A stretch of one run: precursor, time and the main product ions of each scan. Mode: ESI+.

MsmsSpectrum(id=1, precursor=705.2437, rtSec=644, mass=[226.955, 703.223, 702.981, 175.137, 467.307, 703.479, 702.477, 583.393, 233.178, 701.815, 497.332, 702.724, 496.332, 158.969, 525.357, 490.309, 380.252, 554.374, 651.422, 518.339, 87.049, 460.303, 621.415, 702.154, 447.290, 186.127, 576.386, 409.273, 117.095, 505.338, 703.734, 584.397, 371.244, 695.462, 547.363, 679.469], intensity=[100, 58, 40, 37, 33, 32, 29, 28, 26, 23, 23, 22, 21, 21, 20, 20, 20, 20, 20, 20, 19, 19, 19, 19, 18, 18, 18, 17, 17, 17, 17, 16, 16, 16, 16, 15])

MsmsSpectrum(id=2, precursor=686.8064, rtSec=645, mass=[686.803, 117.096, 87.049, 175.136, 233.180, 670.463, 226.955, 684.715, 438.288, 505.330, 203.135, 679.460, 157.130, 447.292, 291.219, 670.204, 216.928, 313.199, 215.149, 157.107, 563.373, 90.982, 641.434, 380.246], intensity=[100, 33, 21, 13, 13, 11, 11, 9, 9, 9, 9, 9, 7, 7, 7, 7, 7, 7, 6, 6, 6, 6, 6, 5])

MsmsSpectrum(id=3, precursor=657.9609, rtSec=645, mass=[158.967, 447.294, 467.311, 226.956, 482.311, 117.097, 525.850, 467.815, 216.925, 655.438, 424.273, 438.286, 583.389, 525.363, 380.253, 197.120, 505.333, 554.884, 540.353, 453.304, 215.150, 400.261, 651.430, 108.091, 593.384, 612.428, 563.378, 511.838, 554.382, 511.349, 569.380, 425.939, 496.846, 621.417], intensity=[100, 97, 96, 95, 93, 91, 84, 82, 80, 71, 71, 67, 63, 61, 58, 57, 56, 52, 51, 50, 50, 46, 45, 44, 44, 44, 44, 43, 43, 42, 41, 40, 39, 39])

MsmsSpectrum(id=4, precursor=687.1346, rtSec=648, mass=[687.136, 87.050, 117.096, 175.136, 684.720, 684.956, 670.203, 233.178, 371.247, 389.251, 226.953, 684.460, 186.128, 670.460, 409.265, 505.338, 447.296, 487.329, 670.700, 313.202, 564.397, 671.120, 215.150, 685.227, 157.108, 679.467], intensity=[100, 26, 23, 15, 12, 11, 11, 10, 10, 9, 9, 9, 9, 8, 8, 8, 8, 8, 8, 7, 7, 7, 7, 7, 7, 7])

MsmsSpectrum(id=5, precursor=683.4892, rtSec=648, mass=[681.216, 681.463, 680.962, 681.717, 87.049, 681.962, 175.136, 117.096, 670.208, 447.300, 680.467, 679.458, 670.458, 203.131, 216.928, 226.956, 409.264, 233.178, 505.333, 291.219, 452.284, 467.306, 215.150], intensity=[100, 71, 62, 48, 23, 17, 16, 13, 10, 10, 10, 8, 8, 7, 7, 7, 7, 7, 7, 7, 6, 6, 6])

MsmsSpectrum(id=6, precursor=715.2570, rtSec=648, mass=[713.738, 117.096, 713.491, 216.923, 175.136, 525.351, 438.291, 583.394, 695.729, 678.460, 554.374, 409.271, 99.084, 711.454, 489.316, 696.220, 563.378, 389.257, 467.805, 496.324, 313.206, 469.967, 402.251, 695.472, 380.250, 479.284, 555.368, 628.407, 670.463, 599.392, 496.841, 679.454, 381.240, 467.313, 695.984, 545.370], intensity=[100, 89, 81, 52, 50, 50, 44, 42, 41, 40, 38, 37, 36, 36, 36, 36, 33, 32, 32, 32, 31, 30, 30, 29, 27, 27, 27, 26, 26, 25, 25, 25, 24, 24, 24, 24])

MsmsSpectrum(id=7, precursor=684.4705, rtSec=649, mass=[681.216, 681.467, 680.965, 681.965, 117.096, 87.050, 681.716, 175.137, 203.131, 233.176, 216.924, 669.959, 115.080, 409.269, 417.249, 447.294, 670.215, 505.335, 99.086, 81.038, 389.250, 186.126, 313.195, 670.456, 525.355, 554.375, 226.951, 583.399, 649.411], intensity=[100, 83, 51, 44, 44, 44, 39, 23, 22, 21, 18, 16, 15, 14, 14, 13, 13, 13, 12, 11, 10, 10, 10, 10, 10, 10, 9, 9, 9])

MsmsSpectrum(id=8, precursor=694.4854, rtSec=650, mass=[692.473, 692.222, 691.973, 226.956, 496.332, 692.722, 216.927, 158.971, 117.097, 554.377, 681.463, 691.474, 447.293, 87.051, 467.315, 389.255, 409.268, 505.339, 424.272, 233.176, 438.789, 467.810, 496.827, 115.081, 525.859, 175.136, 218.923, 438.295, 583.387, 460.304, 491.313, 157.111, 692.975, 665.434, 380.242, 563.376], intensity=[100, 99, 78, 59, 53, 42, 38, 36, 36, 34, 31, 27, 26, 25, 25, 24, 24, 24, 21, 21, 20, 19, 19, 18, 18, 18, 18, 17, 16, 16, 16, 15, 15, 14, 14, 14])

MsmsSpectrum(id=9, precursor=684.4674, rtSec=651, mass=[681.211, 681.465, 680.961, 681.710, 87.049, 216.925, 117.094, 684.462, 175.136, 226.956, 682.218, 233.177, 417.251, 670.205, 186.129, 409.269, 467.310, 255.157, 681.964, 203.128, 670.462, 99.086, 157.125], intensity=[100, 94, 62, 55, 38, 28, 19, 18, 17, 16, 16, 15, 14, 14, 13, 12, 12, 11, 11, 10, 10, 10, 10])

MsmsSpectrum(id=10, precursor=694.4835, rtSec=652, mass=[692.221, 226.954, 691.966, 692.471, 87.050, 691.464, 438.288, 216.927, 117.096, 554.873, 525.854, 525.357, 641.434, 497.320, 158.968, 692.724, 505.340, 612.411, 496.833, 584.389, 692.961, 409.271, 313.201, 467.311, 621.421, 681.479, 438.792, 526.336, 554.378, 108.090, 679.457, 409.771, 439.285, 431.272, 577.394, 565.369], intensity=[100, 77, 52, 51, 38, 37, 35, 35, 35, 32, 30, 29, 29, 26, 26, 26, 26, 26, 22, 21, 20, 19, 19, 19, 19, 18, 18, 17, 17, 17, 16, 16, 16, 16, 16, 15])

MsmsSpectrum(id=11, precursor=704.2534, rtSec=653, mass=[226.954, 702.737, 158.968, 117.096, 175.135, 525.346, 612.407, 431.277, 447.296, 467.312, 496.331, 186.126, 438.286, 90.980, 583.894, 702.471, 157.107, 87.049, 233.178, 389.255, 409.268, 554.374, 576.384, 409.774, 489.319, 605.409, 505.335, 475.291, 679.462, 377.224, 591.382, 496.832, 133.088, 621.421, 612.910, 255.159], intensity=[100, 27, 22, 19, 19, 18, 18, 17, 16, 16, 16, 16, 16, 15, 15, 15, 15, 14, 14, 14, 13, 13, 13, 12, 12, 12, 12, 11, 11, 11, 11, 11, 11, 11, 10, 10])

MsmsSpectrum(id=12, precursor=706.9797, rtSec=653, mass=[706.978, 705.469, 117.095, 704.980, 496.335, 226.955, 175.136, 447.296, 496.835, 409.266, 87.050, 554.369, 555.366, 475.302, 505.336, 233.176, 679.459, 519.347, 703.477, 417.261, 693.461, 692.467, 612.409, 81.038, 704.465, 157.128, 467.306, 389.252, 460.302, 563.375, 431.279, 380.255, 687.477, 497.329, 482.314, 583.892], intensity=[100, 47, 18, 17, 17, 15, 14, 14, 13, 12, 12, 10, 10, 10, 10, 10, 10, 10, 10, 9, 9, 9, 9, 9, 9, 9, 9, 8, 8, 8, 8, 8, 8, 8, 8, 8])

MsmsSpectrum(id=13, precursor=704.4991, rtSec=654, mass=[226.956, 702.978, 702.731, 467.311, 496.336, 158.968, 117.095, 175.135, 99.086, 438.288, 87.050, 157.128, 505.335, 489.831, 438.793, 525.853, 702.479, 233.174, 525.356, 461.292, 548.362, 613.414, 409.270, 598.402, 679.455, 115.080, 554.372, 432.271, 583.388, 612.917, 373.242, 447.291, 490.311], intensity=[100, 33, 31, 26, 25, 24, 23, 22, 22, 22, 21, 21, 20, 17, 17, 16, 16, 16, 15, 15, 15, 15, 14, 14, 14, 14, 14, 13, 13, 13, 12, 12, 11])

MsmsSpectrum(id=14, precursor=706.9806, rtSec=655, mass=[706.983, 705.469, 438.789, 87.050, 389.258, 467.308, 548.356, 175.138, 540.352, 117.095, 99.085, 226.957, 554.376, 447.291, 432.275, 233.177, 525.357, 635.425, 612.408, 704.472, 424.274, 704.964, 380.251, 496.326, 554.872, 583.403, 584.392, 409.269, 519.339, 490.316, 453.292, 438.292, 563.379, 433.278, 577.373, 547.861], intensity=[100, 87, 19, 18, 18, 18, 18, 15, 15, 15, 14, 14, 14, 14, 13, 13, 13, 12, 12, 12, 11, 11, 11, 11, 11, 11, 11, 11, 11, 11, 10, 10, 10, 10, 10, 10])

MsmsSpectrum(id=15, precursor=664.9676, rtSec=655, mass=[226.955, 554.378, 158.971, 409.270, 175.138, 583.396, 117.096, 438.285, 505.332, 525.352, 87.049, 389.256, 380.245, 525.856, 496.333, 215.152, 388.243, 447.296, 663.449, 467.306, 551.336, 533.348, 495.269, 496.828, 504.331, 612.417, 467.810, 562.365, 115.083, 313.206, 621.422, 90.981, 475.286, 448.299, 540.364], intensity=[100, 57, 48, 45, 42, 42, 41, 41, 41, 39, 36, 36, 35, 35, 33, 30, 30, 30, 29, 29, 26, 25, 24, 24, 24, 22, 22, 22, 21, 21, 21, 20, 20, 20, 20])

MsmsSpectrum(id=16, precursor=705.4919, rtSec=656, mass=[226.954, 87.050, 702.982, 117.096, 702.735, 175.137, 409.270, 467.319, 496.332, 447.297, 233.178, 115.081, 158.967, 99.085, 389.253, 702.492, 438.291, 371.243, 703.485, 525.357, 679.472, 487.330, 583.900, 186.131, 612.423, 157.126, 693.471, 380.246, 554.370, 703.235, 351.234, 511.336], intensity=[100, 69, 62, 44, 42, 39, 33, 33, 33, 32, 31, 30, 30, 29, 29, 28, 28, 28, 28, 26, 24, 24, 24, 24, 23, 21, 21, 20, 19, 19, 19, 19])

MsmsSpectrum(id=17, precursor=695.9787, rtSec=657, mass=[695.982, 496.335, 380.253, 226.956, 117.096, 175.138, 216.930, 87.050, 641.437, 438.295, 158.970, 447.294, 99.088, 467.314, 186.129, 389.255, 554.372, 681.460, 692.466, 525.861, 409.266, 525.354, 679.462, 555.379, 613.416, 526.349, 115.080, 90.982, 642.936, 291.223, 496.839, 554.873, 473.309, 467.816, 584.392, 621.419], intensity=[100, 27, 25, 25, 22, 22, 20, 19, 17, 17, 16, 14, 14, 13, 13, 13, 13, 13, 12, 12, 12, 11, 11, 11, 10, 10, 10, 10, 10, 10, 10, 10, 10, 10, 10, 10])

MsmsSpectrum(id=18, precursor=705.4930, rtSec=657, mass=[226.957, 87.050, 117.096, 702.987, 158.970, 702.741, 447.299, 233.178, 703.237, 664.443, 431.276, 157.126, 115.081, 351.226, 554.374, 175.139, 429.286, 702.478, 525.358, 475.306, 467.314, 409.275, 417.254, 612.919, 108.090, 505.336, 133.091, 389.254, 362.933, 489.322, 371.243], intensity=[100, 88, 59, 49, 41, 35, 33, 33, 32, 31, 31, 31, 29, 29, 29, 28, 26, 26, 25, 25, 23, 23, 22, 21, 21, 20, 20, 20, 19, 19, 19])

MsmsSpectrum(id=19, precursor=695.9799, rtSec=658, mass=[695.980, 226.955, 496.333, 409.271, 612.417, 467.315, 526.349, 554.375, 186.128, 233.182, 410.266, 117.096, 380.255, 216.927, 563.384, 496.833, 525.852, 583.396, 87.051, 547.372, 468.306, 692.985, 175.138, 505.340, 115.078, 621.424, 447.296, 679.464, 613.415, 641.941, 554.879, 438.801, 313.202, 395.258, 431.282, 99.085], intensity=[100, 34, 24, 21, 20, 19, 18, 18, 18, 17, 17, 16, 15, 14, 14, 14, 14, 14, 14, 13, 13, 13, 13, 12, 12, 12, 12, 12, 12, 12, 12, 11, 11, 11, 11, 11])

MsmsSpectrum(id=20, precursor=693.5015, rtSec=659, mass=[226.955, 117.096, 691.464, 583.395, 525.353, 438.290, 87.050, 554.876, 691.731, 679.465, 554.362, 460.306, 621.419, 496.326, 612.417, 186.129, 489.328, 642.442, 175.135, 380.251, 467.312, 691.978, 409.272, 584.385, 216.927, 681.448, 468.307, 690.452, 158.971, 496.839, 381.237, 115.079, 511.345, 389.256, 547.864], intensity=[100, 49, 43, 42, 41, 39, 38, 36, 36, 35, 34, 33, 31, 31, 31, 31, 30, 30, 30, 30, 30, 29, 29, 28, 26, 26, 26, 25, 24, 24, 23, 23, 22, 22, 22])

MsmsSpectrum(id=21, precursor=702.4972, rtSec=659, mass=[226.956, 87.051, 117.097, 698.954, 699.470, 186.129, 233.178, 679.461, 115.080, 525.359, 409.268, 203.132, 699.973, 621.418, 583.400, 467.311, 389.255, 175.137, 447.294, 313.204, 467.812, 431.284, 438.287, 612.420, 519.834, 380.252, 362.926, 81.036, 554.381, 158.969, 487.328, 99.087, 291.220], intensity=[100, 73, 50, 39, 37, 35, 31, 31, 30, 30, 29, 28, 27, 26, 25, 25, 24, 24, 23, 22, 22, 22, 21, 21, 20, 20, 19, 19, 19, 18, 18, 18, 18])

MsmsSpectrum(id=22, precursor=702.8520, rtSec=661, mass=[87.050, 226.955, 117.096, 175.136, 203.131, 447.292, 371.243, 496.335, 467.305, 554.376, 699.466, 233.180, 438.293, 99.086, 505.339, 186.130, 583.393, 577.377, 649.406, 291.221, 409.271, 605.405, 496.832, 525.359, 547.368, 158.967, 621.421, 461.294, 229.147, 612.412, 664.442], intensity=[100, 87, 87, 45, 39, 36, 32, 32, 31, 30, 28, 28, 26, 26, 25, 23, 23, 23, 23, 22, 21, 21, 21, 21, 21, 21, 20, 19, 19, 19, 19])

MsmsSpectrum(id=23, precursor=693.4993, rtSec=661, mass=[226.955, 467.310, 583.397, 691.464, 525.353, 555.369, 233.177, 554.378, 409.269, 216.927, 612.417, 496.333, 380.253, 505.333, 690.456, 158.972, 613.414, 439.275, 691.979, 424.275, 117.093, 526.358, 681.460, 475.310, 175.139, 87.049, 576.891, 438.292, 157.108, 467.815, 562.372, 99.086, 108.090, 642.929, 621.419, 449.280], intensity=[100, 71, 61, 58, 56, 54, 52, 52, 45, 44, 40, 39, 37, 37, 37, 36, 35, 33, 32, 32, 32, 32, 30, 30, 29, 29, 28, 28, 28, 28, 28, 27, 27, 27, 27, 26])

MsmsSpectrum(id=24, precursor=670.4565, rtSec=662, mass=[670.454, 667.458, 668.123, 226.957, 666.954, 158.968, 525.352, 496.335, 666.709, 438.293, 667.782, 417.267, 612.418, 667.106, 87.048, 388.250, 157.124, 446.288, 563.364, 336.072, 562.366, 641.440, 554.378, 667.217, 505.335, 668.462, 518.844, 525.863, 475.814, 475.311, 409.276, 583.396, 504.829, 637.414, 409.769, 496.840], intensity=[100, 31, 26, 21, 17, 16, 14, 14, 14, 13, 12, 11, 11, 11, 11, 10, 9, 9, 9, 9, 9, 9, 9, 9, 9, 8, 8, 8, 8, 8, 8, 8, 7, 7, 7, 6])

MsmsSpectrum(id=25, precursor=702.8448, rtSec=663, mass=[226.954, 87.050, 117.094, 186.128, 175.136, 467.310, 409.267, 525.355, 438.289, 699.468, 157.127, 525.853, 496.331, 684.713, 81.035, 371.246, 233.180, 108.090, 432.277, 554.369, 489.314, 158.969, 547.357, 612.928, 505.334, 313.203, 389.249, 380.245, 679.463], intensity=[100, 66, 59, 37, 33, 32, 31, 27, 27, 26, 24, 22, 22, 21, 20, 20, 19, 18, 18, 18, 18, 18, 18, 18, 17, 16, 15, 15, 15])

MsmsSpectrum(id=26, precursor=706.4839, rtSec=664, mass=[706.479, 117.096, 226.954, 87.049, 525.359, 175.138, 554.380, 496.329, 635.417, 158.968, 409.272, 702.981, 233.176, 467.314, 612.412, 703.237, 115.081, 519.332, 461.297, 203.133, 583.390, 704.462, 438.292, 381.243, 563.376, 186.128, 389.252, 460.304, 447.298, 505.337, 583.895, 151.089, 467.806], intensity=[100, 16, 14, 14, 11, 10, 9, 9, 9, 9, 8, 8, 7, 7, 7, 7, 6, 6, 6, 6, 6, 6, 6, 5, 5, 5, 5, 5, 5, 5, 5, 5, 5])

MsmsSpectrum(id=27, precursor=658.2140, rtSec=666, mass=[226.955, 554.374, 158.970, 409.268, 496.337, 518.340, 525.354, 482.315, 380.248, 467.311, 651.427, 395.260, 468.329, 489.825, 438.289, 655.430, 460.309, 400.268, 583.402, 540.366, 453.802, 175.140, 215.150, 90.982, 621.419, 172.111, 419.264, 467.818, 87.049, 98.861, 424.787], intensity=[100, 92, 80, 75, 69, 68, 66, 59, 58, 57, 49, 47, 46, 46, 45, 43, 42, 41, 40, 39, 39, 37, 36, 35, 35, 34, 34, 34, 34, 33, 32])

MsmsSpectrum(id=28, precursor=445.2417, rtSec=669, mass=[445.241, 399.237, 443.333, 158.967, 176.069, 341.193, 175.037, 443.264, 90.983, 400.246, 183.068], intensity=[100, 35, 32, 10, 10, 9, 7, 6, 6, 6, 5])

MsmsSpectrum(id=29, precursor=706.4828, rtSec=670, mass=[706.485, 226.953, 117.095, 496.334, 704.470, 409.273, 158.968, 703.480, 87.050, 703.229, 438.294, 432.273, 389.254, 447.287, 233.178, 467.309, 702.978, 99.085, 621.419, 380.248, 704.965, 525.354, 554.369, 505.346, 583.395, 115.079, 525.848, 313.201, 584.393, 519.338, 157.126, 496.835, 175.137, 374.235, 351.226, 431.277], intensity=[100, 20, 19, 18, 15, 13, 13, 11, 11, 11, 10, 10, 9, 9, 8, 8, 8, 8, 8, 8, 8, 7, 7, 7, 7, 7, 6, 6, 6, 6, 6, 6, 6, 6, 6, 6])

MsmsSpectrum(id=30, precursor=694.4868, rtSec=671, mass=[226.955, 467.312, 691.470, 583.394, 525.353, 496.333, 87.049, 691.972, 175.136, 380.249, 409.270, 216.926, 468.301, 679.465, 158.970, 447.300, 563.388, 438.294, 497.330, 505.335, 584.387, 613.408, 692.229, 117.093, 692.473, 642.437, 439.291, 555.373, 612.414, 389.251, 691.726, 671.949, 641.934, 496.833], intensity=[100, 69, 69, 67, 66, 65, 55, 54, 51, 51, 50, 49, 49, 48, 47, 47, 47, 47, 43, 43, 42, 40, 39, 38, 37, 37, 36, 35, 35, 33, 32, 31, 31, 31])

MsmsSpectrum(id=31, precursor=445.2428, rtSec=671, mass=[445.243, 399.237, 443.299, 443.336, 176.070, 400.236, 107.970, 341.198, 90.983], intensity=[100, 28, 26, 22, 9, 8, 7, 6, 5])

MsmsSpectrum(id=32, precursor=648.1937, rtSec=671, mass=[648.192, 646.434, 518.346, 226.957, 409.273, 467.321, 460.304, 547.371, 175.137, 467.815, 525.363, 158.968, 99.089, 431.279, 554.374, 409.769, 563.370, 344.217, 489.831, 554.870, 605.391, 497.324, 612.423, 371.246, 496.838, 489.330, 583.374, 401.254, 176.071, 402.268], intensity=[100, 23, 9, 8, 8, 8, 8, 8, 7, 7, 7, 7, 6, 6, 6, 6, 6, 5, 5, 5, 5, 5, 5, 5, 5, 5, 5, 5, 4, 4])

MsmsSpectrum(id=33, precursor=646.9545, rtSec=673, mass=[496.335, 447.296, 621.419, 433.281, 438.292, 460.309, 489.325, 554.372, 518.357, 525.353, 431.283, 547.363, 409.767, 576.381, 576.892, 611.418, 644.688, 175.134, 549.374, 90.984, 411.280, 467.315, 518.841], intensity=[100, 99, 98, 94, 93, 84, 82, 81, 79, 79, 76, 76, 65, 65, 65, 63, 62, 60, 60, 59, 57, 57, 57])

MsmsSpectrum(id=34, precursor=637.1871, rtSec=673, mass=[226.956, 637.183, 158.968, 467.309, 554.372, 90.982, 525.352, 496.328, 87.051, 505.347, 612.403, 621.416, 525.856, 409.271, 298.977, 447.296, 429.284, 554.868, 157.134, 438.789, 583.402, 380.245, 613.416, 555.408], intensity=[100, 92, 40, 17, 14, 14, 11, 11, 10, 8, 8, 7, 7, 7, 6, 6, 5, 5, 5, 5, 5, 5, 5, 5])

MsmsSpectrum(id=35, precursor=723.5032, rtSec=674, mass=[721.248, 87.050, 721.495, 203.135, 117.097, 721.743, 175.139, 226.954, 721.002, 706.984, 186.129, 115.082, 684.472, 709.818, 721.996, 417.243, 215.149, 706.481, 621.426, 649.411, 177.120, 720.734, 720.453, 389.254, 429.285, 371.245, 216.921, 709.521, 533.341], intensity=[100, 100, 66, 46, 39, 38, 29, 29, 28, 28, 20, 20, 19, 18, 18, 18, 18, 17, 17, 17, 17, 17, 16, 15, 15, 14, 14, 14, 14])

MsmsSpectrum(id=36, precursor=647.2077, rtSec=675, mass=[431.284, 518.348, 525.366, 389.254, 547.372, 496.335, 467.808, 233.178, 518.843, 563.378, 438.796, 460.307, 496.838, 621.419, 219.161, 554.872, 373.243], intensity=[100, 69, 69, 59, 54, 53, 53, 51, 48, 47, 46, 41, 40, 39, 38, 36, 35])

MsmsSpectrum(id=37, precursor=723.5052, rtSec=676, mass=[87.051, 721.748, 721.497, 721.249, 721.001, 175.137, 203.130, 706.735, 226.955, 117.095, 706.980, 706.492, 261.175, 707.483, 721.991, 720.493, 583.396, 200.124, 158.970, 709.472, 216.924, 679.465, 186.127, 496.340, 720.829, 684.972, 554.880, 709.740, 511.841], intensity=[100, 55, 51, 49, 44, 34, 25, 21, 20, 20, 18, 17, 17, 16, 16, 16, 15, 14, 14, 14, 13, 13, 12, 12, 12, 11, 11, 11, 11])

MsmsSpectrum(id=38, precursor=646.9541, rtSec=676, mass=[460.306, 496.840, 409.279, 489.331, 518.346, 576.390, 525.354, 605.418, 518.850, 612.433, 438.292, 547.369, 554.378, 371.243, 583.402, 402.270, 467.322, 431.293, 430.951, 175.136, 431.791, 548.366, 605.927, 621.437, 330.892, 460.811], intensity=[100, 92, 84, 75, 74, 73, 71, 69, 64, 64, 62, 62, 61, 59, 59, 58, 51, 50, 50, 48, 48, 48, 48, 46, 46, 45])

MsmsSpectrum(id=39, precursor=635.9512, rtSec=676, mass=[226.956, 158.970, 409.273, 525.359, 554.877, 90.982, 467.316, 496.834, 554.372, 583.392, 621.421, 496.331, 438.293, 447.305, 389.260, 186.130, 525.850, 87.050, 467.814, 555.391, 380.253, 505.341, 409.768, 563.382, 583.908, 351.233, 584.402, 612.918, 117.096, 487.324, 497.354, 322.209, 468.805, 438.797, 633.417], intensity=[100, 45, 34, 29, 28, 26, 24, 20, 20, 18, 18, 17, 17, 16, 15, 14, 13, 13, 12, 12, 11, 11, 10, 10, 10, 10, 9, 9, 9, 9, 8, 8, 8, 8, 8])

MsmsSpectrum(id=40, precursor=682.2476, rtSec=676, mass=[525.354, 679.463, 680.726, 409.267, 562.375, 438.293, 467.315, 380.253, 117.096, 612.418, 680.469, 496.341, 583.400, 388.244, 417.274, 518.850, 678.452, 226.951, 447.295, 460.307, 679.417, 554.879, 158.973, 437.283, 569.392, 591.401, 115.080, 649.440, 526.354, 233.178, 313.205, 504.331, 620.422, 591.908, 379.241, 489.337], intensity=[100, 99, 96, 93, 85, 84, 83, 81, 80, 70, 70, 69, 65, 61, 61, 59, 59, 55, 54, 52, 51, 51, 50, 49, 48, 48, 48, 48, 47, 47, 45, 45, 43, 43, 43, 43])

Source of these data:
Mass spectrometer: impact
Study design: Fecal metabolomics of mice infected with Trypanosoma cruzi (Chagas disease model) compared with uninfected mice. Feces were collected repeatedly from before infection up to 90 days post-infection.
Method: LC-MS C18 positive ESI, maXis Impact
Run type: blank
